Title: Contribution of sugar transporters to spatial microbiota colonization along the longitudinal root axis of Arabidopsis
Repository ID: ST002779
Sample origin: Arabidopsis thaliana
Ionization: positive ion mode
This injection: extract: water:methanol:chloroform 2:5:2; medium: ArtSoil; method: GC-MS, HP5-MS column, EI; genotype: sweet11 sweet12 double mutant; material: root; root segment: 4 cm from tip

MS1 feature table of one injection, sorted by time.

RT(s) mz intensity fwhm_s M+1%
675 132.0 5.6e3 3 -
675 349.1 5.5e3 2 33
675 244.0 5.1e3 2 -
675 245.0 5.1e3 2 -
675 115.0 4.9e3 3 -
675 221.0 4.8e3 2 -
675 205.0 3.9e3 2 -
675 160.0 3.3e3 2 -
675 116.0 3.1e3 2 -
675 99.1 3.1e3 3 -
675 144.0 2.5e3 2 -
675 294.1 1.7e3 2 -
675 164.0 1.7e3 2 -
675 262.0 1.6e3 2 -
675 72.1 9.6e3 3 -
675 135.0 2.9e3 3 -
675 171.0 1.9e3 2 -
675 206.0 1.7e3 2 -
675 161.0 1.3e3 6 -
675 129.0 3.8e3 5 -
675 98.0 2.4e3 3 -
676 154.1 5.7e3 2 -
676 229.1 2.1e3 2 -
676 215.0 1.9e3 3 -
676 121.5 1.0e4 2 -
676 140.0 8.3e3 2 -
676 214.0 5.4e3 2 -
676 228.1 4.2e3 2 -
676 86.0 3.9e3 3 -
676 273.1 3.5e3 2 -
676 112.0 3.4e3 2 -
676 113.0 2.9e3 2 -
676 141.0 2.6e3 3 -
676 93.4 2.5e3 2 -
676 83.0 2.4e3 4 -
676 274.0 1.6e3 2 25
676 85.0 4.2e3 4 -
676 170.0 1.8e3 3 -
677 283.1 2.1e3 2 31
677 237.0 3.0e3 2 -
677 186.1 7.0e3 2 -
677 238.0 1.4e3 2 -
677 254.0 1.4e3 3 -
677 240.0 1.3e3 2 -
677 276.1 5.6e3 2 26
677 173.1 2.3e3 2 -
677 297.1 2.1e3 2 32
677 248.0 1.9e3 2 -
677 201.0 1.7e3 2 -
677 224.0 1.6e3 1 -
677 198.0 1.7e3 1 -
679 144.7 4.4e3 1 -
679 87.0 2.8e3 2 -
679 200.0 1.5e3 2 -
679 204.0 1.3e3 2 -
680 142.0 1.0e4 2 -
680 133.0 9.4e3 2 -
680 146.1 5.0e3 2 -
680 101.0 3.0e3 2 -
680 102.0 2.5e3 2 -
680 128.0 2.4e3 2 -
680 221.0 1.5e3 2 -
680 130.0 1.1e4 3 -
680 172.1 1.0e4 2 -
680 144.1 4.3e3 1 -
680 114.0 3.3e3 2 -
680 214.1 3.0e3 2 -
680 140.0 2.7e3 2 -
680 68.0 2.6e3 2 -
680 219.0 2.0e3 2 -
680 88.0 1.5e3 2 -
680 187.0 1.3e3 2 -
681 71.1 4.1e3 4 -
681 299.0 2.7e3 2 28
683 144.0 4.9e3 2 -
683 381.1 1.3e3 2 -
683 361.0 1.3e3 1 -
683 252.0 1.8e3 2 -
683 93.0 1.4e3 7 -
683 82.0 1.3e3 2 -
683 139.1 1.1e4 2 18
683 216.1 7.7e3 2 -
683 215.1 5.2e3 2 -
683 113.1 4.0e3 2 -
683 95.1 3.6e3 2 -
683 201.1 3.5e3 2 -
683 116.0 3.3e3 2 -
683 87.0 3.0e3 2 -
683 228.1 2.0e3 2 -
683 145.0 1.6e3 3 -
683 115.1 1.1e4 2 -
683 143.0 9.7e3 2 -
683 109.1 8.7e3 2 -
683 132.0 7.1e3 2 -
683 217.1 4.4e3 2 -
683 129.0 3.7e3 2 -
683 96.0 3.6e3 2 -
683 257.1 2.0e3 2 -
683 121.0 1.8e3 2 -
683 125.0 1.3e3 2 -
